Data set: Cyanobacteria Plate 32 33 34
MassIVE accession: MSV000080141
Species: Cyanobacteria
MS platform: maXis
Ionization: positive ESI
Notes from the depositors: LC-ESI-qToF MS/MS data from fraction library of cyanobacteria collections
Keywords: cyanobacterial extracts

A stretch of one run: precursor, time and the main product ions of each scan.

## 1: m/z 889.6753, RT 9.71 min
181.047  11;
195.064  6;
240.061  4;
253.069  5;
265.141  5;
281.135  6;
291.193  4;
353.157  6;
365.231  5;
377.267  9;
449.288  6;
477.358  5;
549.378  9;
889.674  100

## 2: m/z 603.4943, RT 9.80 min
229.002  7;
446.214  11;
447.212  5;
459.215  12;
460.231  14;
461.230  20;
487.255  6;
492.245  8;
505.218  10;
519.230  9;
547.270  100;
548.269  7;
579.300  8;
603.495  53

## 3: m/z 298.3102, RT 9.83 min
257.250  11;
298.312  100

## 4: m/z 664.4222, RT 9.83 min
216.142  21;
217.144  5;
218.142  15;
449.288  35;
450.289  13;
475.305  19;
476.307  13;
607.279  4;
661.479  4;
664.422  100

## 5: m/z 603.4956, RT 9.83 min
180.976  9;
213.007  9;
316.192  7;
447.215  8;
460.223  25;
461.236  11;
505.223  7;
519.234  11;
547.115  6;
547.268  100;
548.273  10;
575.258  14;
601.484  10;
603.496  54

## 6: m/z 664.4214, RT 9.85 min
215.088  6;
216.141  17;
217.144  15;
218.138  16;
363.170  5;
449.286  40;
450.291  13;
475.305  35;
476.306  12;
604.406  4;
607.302  4;
608.295  4;
664.420  100

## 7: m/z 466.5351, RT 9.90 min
174.993  4;
466.534  100

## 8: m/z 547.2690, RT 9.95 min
460.259  7;
461.191  10;
473.200  28;
474.201  10;
475.210  11;
476.222  11;
477.215  7;
487.247  6;
489.226  15;
504.250  18;
516.253  9;
517.247  6;
519.277  10;
547.269  100

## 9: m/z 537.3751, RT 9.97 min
227.051  9;
495.235  6;
495.299  49;
496.301  29;
535.392  6;
537.376  100

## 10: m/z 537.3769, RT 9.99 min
184.895  3;
227.055  6;
495.301  16;
495.382  4;
496.301  8;
497.313  4;
537.377  100

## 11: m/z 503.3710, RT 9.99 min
251.162  3;
501.406  2;
503.371  100

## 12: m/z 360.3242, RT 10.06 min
360.235  17;
360.324  100

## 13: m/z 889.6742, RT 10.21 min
181.047  9;
253.067  4;
281.135  4;
353.158  5;
377.267  8;
449.289  6;
477.349  6;
501.356  6;
533.387  4;
645.469  5;
661.464  7;
787.569  4;
885.720  4;
889.673  100

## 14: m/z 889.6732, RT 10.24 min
181.048  10;
253.068  10;
291.195  6;
337.159  9;
353.157  7;
377.268  6;
405.227  7;
477.353  7;
549.376  10;
561.370  7;
661.463  9;
787.570  6;
788.570  5;
889.675  100

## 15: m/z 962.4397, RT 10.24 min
168.107  10;
471.179  6;
555.238  21;
556.245  7;
732.381  12;
929.465  7;
962.435  100

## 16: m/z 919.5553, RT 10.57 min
477.264  13;
503.244  18;
531.234  34;
532.247  15;
559.231  19;
560.258  11;
591.258  84;
592.265  19;
609.271  10;
659.289  33;
677.297  30;
678.299  16;
917.582  13;
919.560  100

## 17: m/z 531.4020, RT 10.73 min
251.156  4;
254.101  4;
279.194  6;
280.191  3;
334.818  3;
529.379  4;
529.450  5;
531.401  100

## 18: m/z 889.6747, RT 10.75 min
207.099  4;
309.202  5;
389.229  7;
491.330  5;
501.355  10;
502.358  4;
560.367  4;
573.375  6;
643.456  6;
661.466  15;
662.465  6;
769.560  8;
787.569  9;
889.675  100

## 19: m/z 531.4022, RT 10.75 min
158.965  4;
279.192  8;
279.246  4;
287.797  4;
529.460  10;
531.401  100

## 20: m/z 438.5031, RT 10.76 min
172.095  4;
438.503  100

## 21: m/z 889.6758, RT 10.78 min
207.099  5;
291.195  5;
377.158  4;
377.267  5;
389.231  6;
501.356  8;
573.379  5;
661.466  9;
662.466  4;
673.466  4;
769.560  6;
787.567  7;
788.568  5;
889.675  100

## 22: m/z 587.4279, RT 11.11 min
275.198  4;
335.218  13;
336.218  5;
587.427  100

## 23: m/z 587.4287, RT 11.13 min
335.218  23;
336.227  9;
527.407  6;
528.401  3;
585.448  4;
587.428  100

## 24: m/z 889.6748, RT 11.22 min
502.360  8;
531.240  19;
559.232  10;
591.258  31;
592.266  9;
609.268  15;
610.275  7;
685.466  41;
686.468  20;
769.558  12;
787.567  9;
788.573  9;
887.566  34;
889.674  100

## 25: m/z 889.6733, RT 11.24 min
501.357  17;
531.241  24;
549.247  19;
591.260  68;
592.267  21;
608.261  20;
609.271  19;
610.276  15;
685.463  65;
686.469  39;
769.557  21;
787.575  17;
887.568  58;
889.672  100

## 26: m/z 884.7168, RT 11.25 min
235.207  24;
313.277  19;
531.239  40;
532.237  17;
547.468  24;
549.248  28;
591.260  100;
591.343  23;
592.262  39;
609.268  51;
610.270  18;
685.466  17;
869.553  17;
884.713  42

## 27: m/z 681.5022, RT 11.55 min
116.038  8;
181.159  100;
182.162  26;
297.206  24;
298.210  10;
439.198  5;
495.266  15;
607.381  7;
622.468  19;
623.464  11;
663.452  20;
664.451  10;
679.534  5;
681.505  8

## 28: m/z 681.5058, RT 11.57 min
181.159  100;
182.163  14;
214.068  5;
297.205  22;
298.210  6;
495.268  6;
622.467  10

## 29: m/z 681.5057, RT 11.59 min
181.159  100;
182.161  15;
214.070  4;
297.206  27;
298.209  7;
622.467  10;
623.472  5;
681.509  4

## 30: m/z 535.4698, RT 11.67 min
282.316  4;
532.439  4;
533.449  6;
535.470  100

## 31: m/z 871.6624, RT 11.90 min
377.263  10;
461.360  9;
505.357  8;
586.455  9;
587.394  15;
601.435  9;
602.445  11;
603.454  9;
657.475  15;
658.479  9;
659.483  9;
771.578  14;
772.581  9;
871.661  100

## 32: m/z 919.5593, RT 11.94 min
503.240  13;
506.270  14;
518.232  14;
519.279  16;
532.235  13;
534.261  11;
563.267  17;
564.271  11;
578.291  22;
591.257  16;
604.270  14;
605.263  14;
917.570  21;
919.560  100

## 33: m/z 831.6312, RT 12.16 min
251.162  15;
291.196  7;
377.265  6;
473.286  6;
501.355  19;
502.353  6;
545.413  20;
632.428  9;
729.526  64;
730.530  20;
731.526  8;
828.648  7;
829.707  6;
831.633  100

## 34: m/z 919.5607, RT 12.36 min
477.265  20;
491.246  15;
506.271  17;
518.232  14;
519.274  10;
535.267  15;
536.243  12;
563.266  23;
564.270  11;
578.289  23;
579.292  13;
604.268  15;
622.279  14;
919.558  100

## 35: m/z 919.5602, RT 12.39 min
477.264  12;
491.244  12;
506.269  13;
518.232  10;
519.275  6;
535.266  9;
536.243  8;
563.266  18;
564.270  8;
578.289  19;
604.270  9;
622.278  10;
651.282  7;
919.560  100

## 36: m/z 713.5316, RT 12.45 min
711.419  6;
711.534  5;
713.531  100

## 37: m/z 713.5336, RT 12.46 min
221.199  3;
310.285  3;
711.440  2;
713.532  100
